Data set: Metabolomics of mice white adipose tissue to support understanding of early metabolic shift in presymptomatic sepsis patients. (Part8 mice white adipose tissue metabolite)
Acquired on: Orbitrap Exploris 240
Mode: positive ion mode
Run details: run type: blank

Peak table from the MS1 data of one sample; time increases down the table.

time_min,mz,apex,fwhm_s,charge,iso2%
4.02,339.241,3.2e4,3,-,-
4.02,246.085,3.2e4,4,-,-
4.02,373.218,3.0e4,3,-,-
4.02,476.888,2.8e4,3,-,-
4.02,583.096,2.7e4,4,-,-
4.02,575.431,2.7e4,3,-,-
4.04,382.239,1.3e5,5,-,-
4.04,476.384,1.2e5,4,-,-
4.04,812.617,6.6e4,3,-,-
4.04,617.542,5.9e4,3,-,-
4.04,531.313,5.5e4,3,-,-
4.04,718.472,4.5e4,3,-,-
4.04,336.235,4.1e4,4,-,-
4.04,314.314,4.1e4,227,-,-
4.04,504.351,3.8e4,3,-,-
4.04,717.467,3.5e4,3,-,-
4.04,260.100,3.5e4,6,-,-
4.04,361.041,3.4e4,6,-,-
4.04,308.249,3.1e4,6,-,-
4.04,434.780,3.0e4,3,-,-
4.04,516.347,2.4e4,3,-,-
4.05,241.083,1.1e5,6,-,-
4.05,458.942,2.9e4,6,1,-
4.05,410.002,2.6e4,6,-,-
4.05,359.018,2.5e4,6,-,-
4.06,140.152,3.2e5,3,-,-
4.06,69.045,3.0e5,3,-,-
4.06,94.147,1.9e5,5,-,-
4.06,381.233,3.2e4,5,-,-
4.08,139.146,4.2e4,6,-,-
4.09,346.009,3.0e4,31,-,-
4.09,93.140,2.8e4,5,-,-
4.13,97.966,2.9e4,35,-,-
4.14,252.144,9.9e4,18,1,-
4.14,114.066,6.3e4,11,-,-
4.16,119.959,1.3e5,7,-,-
4.16,119.090,6.5e4,245,-,-
4.16,336.803,5.1e4,65,-,-
4.17,400.800,5.1e4,46,-,-
4.17,81.954,4.6e4,49,-,-
